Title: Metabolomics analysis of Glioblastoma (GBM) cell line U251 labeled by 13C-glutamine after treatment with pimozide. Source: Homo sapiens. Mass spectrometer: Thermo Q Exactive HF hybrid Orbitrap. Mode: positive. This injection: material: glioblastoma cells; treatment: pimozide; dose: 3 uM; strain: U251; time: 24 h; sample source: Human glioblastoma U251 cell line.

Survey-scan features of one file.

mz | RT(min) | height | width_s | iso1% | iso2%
225.148 | 18.19 | 1.1e6 | 2 | 13 | -
282.206 | 18.19 | 7.5e5 | 2 | 17 | -
199.169 | 18.20 | 3.8e5 | 6 | - | -
283.190 | 18.24 | 2.7e5 | 5 | - | -
266.232 | 18.24 | 4.8e5 | 4 | 15 | -
241.179 | 18.26 | 4.1e5 | 6 | - | -
271.188 | 18.26 | 3.0e5 | 4 | - | -
258.206 | 18.26 | 2.0e5 | 5 | 17 | -
197.117 | 18.27 | 3.8e5 | 3 | - | -
137.096 | 18.27 | 2.1e5 | 4 | - | -
346.221 | 18.28 | 2.3e5 | 4 | 20 | -
233.174 | 18.28 | 2.3e5 | 2 | 14 | -
74.096 | 18.29 | 3.0e5 | 11 | - | -
294.227 | 18.31 | 1.4e6 | 2 | 16 | 2
299.182 | 18.31 | 8.6e5 | 2 | 16 | -
277.200 | 18.31 | 7.2e5 | 2 | 16 | -
171.138 | 18.31 | 6.3e5 | 2 | 10 | -
302.195 | 18.37 | 2.1e5 | 4 | 19 | -
172.169 | 18.41 | 1.3e6 | 3 | 11 | -
198.185 | 18.44 | 2.1e5 | 2 | 12 | -
235.132 | 18.45 | 1.1e6 | 5 | 14 | -
253.179 | 18.45 | 5.2e5 | 9 | 16 | -
274.201 | 18.45 | 3.4e5 | 5 | 16 | -
177.054 | 18.48 | 3.0e5 | 2 | 12 | -
223.096 | 18.48 | 2.6e5 | 2 | 15 | -
149.023 | 18.48 | 4.0e5 | 3 | 8 | -
294.227 | 18.49 | 2.9e5 | 2 | - | -
299.182 | 18.49 | 2.3e5 | 3 | - | -
338.253 | 18.52 | 1.8e5 | 2 | 19 | -
256.190 | 18.53 | 1.2e6 | 2 | 16 | -
217.122 | 18.53 | 1.9e5 | 3 | 15 | -
239.164 | 18.54 | 1.1e6 | 3 | 16 | -
197.153 | 18.57 | 5.2e5 | 3 | 14 | -
121.101 | 18.58 | 2.9e5 | 4 | - | -
139.112 | 18.58 | 2.1e5 | 3 | 10 | -
327.007 | 18.60 | 9.0e5 | 4 | - | -
329.004 | 18.60 | 8.7e5 | 4 | 10 | 32
311.183 | 18.63 | 2.5e5 | 3 | 18 | -
179.106 | 18.63 | 2.6e5 | 3 | 11 | -
209.153 | 18.64 | 1.1e6 | 2 | 15 | -
183.138 | 18.64 | 1.9e5 | 5 | 14 | -
196.169 | 18.65 | 3.7e5 | 2 | 13 | -
413.057 | 18.65 | 2.7e5 | 3 | 14 | -
272.222 | 18.67 | 8.7e5 | 4 | 18 | -
237.185 | 18.67 | 6.0e5 | 4 | 18 | -
277.177 | 18.67 | 3.9e5 | 4 | 19 | -
398.240 | 18.71 | 2.8e5 | 2 | 24 | -
210.185 | 18.71 | 2.6e5 | 2 | 14 | -
421.317 | 18.71 | 2.4e5 | 2 | 27 | -
228.195 | 18.72 | 4.8e5 | 3 | 15 | -
157.974 | 18.72 | 1.6e5 | 117 | - | -
80.948 | 18.72 | 2.1e5 | 142 | - | -
69.045 | 18.72 | 4.1e5 | 34 | - | -
409.174 | 18.72 | 9.8e5 | 2 | 21 | -
387.192 | 18.72 | 7.5e5 | 2 | 24 | -
404.219 | 18.73 | 4.4e5 | 2 | 24 | -
309.205 | 18.73 | 2.9e5 | 4 | - | -
425.148 | 18.73 | 1.6e5 | 2 | 25 | -
270.315 | 18.74 | 3.3e5 | 3 | 19 | -
269.209 | 18.74 | 2.8e5 | 3 | - | -
186.185 | 18.75 | 2.0e5 | 2 | 12 | -
230.211 | 18.75 | 1.8e5 | 3 | 13 | -
213.185 | 18.76 | 7.3e5 | 3 | 15 | -
468.308 | 18.80 | 2.4e5 | 2 | 25 | -
311.183 | 18.82 | 1.9e5 | 3 | 16 | -
415.211 | 18.84 | 2.8e5 | 3 | 28 | -
432.237 | 18.84 | 6.7e5 | 3 | 28 | 5
230.247 | 18.84 | 5.8e5 | 10 | 15 | -
437.192 | 18.84 | 2.5e5 | 3 | 27 | -
99.512 | 18.84 | 1.7e5 | 66 | - | -
301.164 | 18.85 | 7.6e5 | 3 | 17 | -
199.001 | 18.85 | 3.9e5 | 102 | - | -
279.195 | 18.85 | 1.8e5 | 3 | 18 | -
113.059 | 18.85 | 8.7e5 | 3 | - | -
323.146 | 18.85 | 7.3e5 | 3 | 17 | -
139.988 | 18.85 | 1.8e5 | 37 | - | -
184.985 | 18.85 | 2.0e5 | 100 | - | -
111.020 | 18.87 | 1.7e5 | 58 | - | -
200.237 | 18.92 | 2.3e5 | 14 | - | -
241.177 | 18.96 | 3.1e5 | 3 | 14 | -
219.195 | 18.96 | 2.0e5 | 3 | 11 | -
313.237 | 18.97 | 2.2e5 | 5 | - | -
335.219 | 18.98 | 4.4e5 | 4 | - | -
280.248 | 19.00 | 2.4e5 | 2 | - | -
263.221 | 19.00 | 1.8e5 | 2 | - | -
253.179 | 19.00 | 1.7e5 | 4 | - | -
225.185 | 19.01 | 3.0e5 | 3 | 15 | -
269.172 | 19.02 | 5.2e5 | 2 | 15 | -
308.243 | 19.03 | 2.2e5 | 2 | - | -
313.198 | 19.03 | 2.1e5 | 2 | 18 | -
197.153 | 19.03 | 2.0e5 | 6 | - | -
307.224 | 19.05 | 1.8e5 | 4 | - | -
310.201 | 19.06 | 1.1e6 | 2 | 19 | -
332.279 | 19.06 | 2.2e5 | 2 | 19 | -
251.164 | 19.06 | 2.0e5 | 6 | - | -
198.185 | 19.08 | 3.1e5 | 4 | - | -
494.324 | 19.12 | 1.9e5 | 2 | 29 | -
332.279 | 19.12 | 3.2e5 | 2 | 22 | -
337.234 | 19.12 | 2.3e5 | 3 | - | -
74.096 | 19.15 | 3.3e5 | 62 | - | -
191.179 | 19.15 | 3.7e5 | 3 | 17 | -
283.226 | 19.15 | 2.2e5 | 3 | 10 | -
265.216 | 19.15 | 2.0e5 | 2 | - | -
249.182 | 19.15 | 1.2e6 | 3 | 15 | -
228.204 | 19.15 | 8.3e5 | 2 | 8 | -
272.258 | 19.15 | 2.4e5 | 3 | 18 | -
195.101 | 19.16 | 3.0e5 | 2 | 12 | -
376.305 | 19.18 | 1.9e5 | 3 | 20 | -
298.200 | 19.22 | 3.2e5 | 3 | 19 | -
337.104 | 19.24 | 7.6e5 | 2 | 21 | -
149.059 | 19.24 | 2.0e5 | 2 | - | -
215.256 | 19.27 | 1.2e6 | 18 | - | -
380.330 | 19.27 | 2.9e5 | 3 | 33 | -
298.346 | 19.27 | 4.6e5 | 3 | 23 | -
200.201 | 19.29 | 2.2e5 | 3 | 15 | -
378.211 | 19.31 | 1.7e5 | 2 | 21 | -
74.060 | 19.38 | 2.5e5 | 57 | - | -
402.357 | 19.39 | 1.7e5 | 4 | - | -
214.216 | 19.40 | 3.6e5 | 2 | 15 | -
228.268 | 19.41 | 3.4e5 | 19 | - | -
303.154 | 19.44 | 1.8e5 | 2 | 18 | -
145.122 | 19.44 | 1.7e5 | 3 | - | -
289.237 | 19.44 | 1.9e5 | 3 | 18 | -
74.096 | 19.44 | 3.3e5 | 7 | - | -
354.284 | 19.46 | 1.1e6 | 2 | 21 | 3
317.268 | 19.48 | 2.1e5 | 2 | 21 | -
253.179 | 19.48 | 1.7e5 | 3 | 15 | -
149.023 | 19.50 | 3.1e5 | 2 | 9 | -
251.127 | 19.51 | 2.7e5 | 3 | - | -
496.339 | 19.52 | 2.7e5 | 2 | 26 | -
332.330 | 19.53 | 1.1e6 | 6 | 26 | 3
283.226 | 19.54 | 1.9e5 | 12 | 15 | -
294.263 | 19.56 | 2.1e5 | 3 | 17 | -
241.216 | 19.57 | 2.4e5 | 3 | 14 | -
295.226 | 19.58 | 3.1e5 | 3 | 20 | -
309.205 | 19.59 | 2.7e5 | 4 | 19 | -
219.195 | 19.61 | 4.3e5 | 3 | 12 | -
236.222 | 19.61 | 3.4e5 | 2 | 14 | -
200.201 | 19.61 | 8.2e5 | 3 | 14 | -
325.200 | 19.61 | 2.1e5 | 2 | 17 | -
327.077 | 19.66 | 9.2e5 | 2 | 20 | 3
372.135 | 19.66 | 2.1e5 | 2 | 21 | -
349.059 | 19.66 | 1.7e5 | 2 | 17 | -
344.104 | 19.67 | 1.9e5 | 2 | 21 | -
518.322 | 19.70 | 3.2e5 | 2 | 28 | -
326.377 | 19.70 | 2.2e5 | 4 | - | -
98.984 | 19.76 | 1.8e5 | 3 | - | -
258.279 | 19.79 | 1.8e5 | 14 | - | -
319.224 | 19.79 | 5.1e5 | 3 | 19 | -
314.268 | 19.79 | 4.8e5 | 3 | 21 | -
342.299 | 19.79 | 2.2e5 | 2 | 21 | -
214.216 | 19.80 | 3.2e5 | 2 | 14 | -
325.143 | 19.82 | 1.3e6 | 2 | 21 | -
347.124 | 19.82 | 4.5e5 | 2 | 21 | -
207.117 | 19.82 | 2.8e5 | 2 | 16 | -
370.201 | 19.82 | 2.1e5 | 2 | 23 | -
179.085 | 19.82 | 1.7e5 | 2 | 15 | -
255.243 | 19.84 | 1.7e5 | 2 | 19 | -
235.169 | 19.89 | 4.4e5 | 2 | 16 | -
109.101 | 19.90 | 3.2e5 | 4 | 8 | -
303.252 | 19.90 | 1.9e5 | 3 | 21 | -
249.184 | 19.91 | 3.1e5 | 2 | 17 | -
365.135 | 19.91 | 3.0e5 | 2 | 21 | -
523.359 | 19.93 | 2.1e5 | 3 | 19 | -
522.355 | 19.94 | 7.2e5 | 3 | - | -
284.331 | 19.96 | 1.7e5 | 18 | - | -
322.237 | 19.97 | 4.9e5 | 2 | 18 | -
221.117 | 19.97 | 3.4e5 | 2 | 11 | -
315.135 | 19.97 | 1.7e5 | 2 | 18 | -
255.231 | 19.98 | 2.9e5 | 3 | - | -
200.201 | 20.00 | 6.1e5 | 2 | 12 | -
360.361 | 20.00 | 1.9e5 | 8 | 31 | -
74.096 | 20.04 | 4.1e5 | 107 | - | -
221.153 | 20.07 | 9.0e5 | 3 | 14 | -
247.226 | 20.07 | 1.7e5 | 2 | - | -
343.153 | 20.07 | 6.8e5 | 4 | 21 | -
163.075 | 20.07 | 6.7e5 | 5 | 11 | -
269.208 | 20.07 | 3.0e5 | 3 | 15 | -
360.180 | 20.08 | 5.1e5 | 5 | 24 | -
308.279 | 20.08 | 6.3e5 | 3 | 18 | -
291.252 | 20.08 | 2.7e5 | 3 | 18 | -
421.232 | 20.08 | 3.5e5 | 2 | - | -
305.268 | 20.08 | 2.3e5 | 4 | 18 | -
352.305 | 20.08 | 1.9e5 | 3 | 21 | -
322.294 | 20.09 | 5.3e5 | 3 | - | -
267.231 | 20.09 | 2.9e5 | 3 | 18 | -
358.200 | 20.12 | 6.6e5 | 2 | - | -
351.098 | 20.13 | 1.3e6 | 2 | 22 | 8
356.278 | 20.13 | 1.0e6 | 2 | 23 | 3
91.054 | 20.13 | 6.8e5 | 2 | - | -
205.086 | 20.13 | 4.8e5 | 2 | 13 | -
444.332 | 20.13 | 2.4e5 | 2 | 28 | -
361.234 | 20.13 | 2.4e5 | 2 | 23 | -
400.305 | 20.13 | 3.6e5 | 2 | 24 | -
214.216 | 20.14 | 9.3e5 | 2 | - | -
283.224 | 20.15 | 1.8e5 | 5 | 16 | -
362.925 | 20.23 | 3.1e5 | 70 | 7 | -
430.913 | 20.23 | 2.2e5 | 62 | - | -
411.093 | 20.23 | 1.8e5 | 2 | 37 | 23
291.229 | 20.28 | 1.1e6 | 3 | 17 | 2
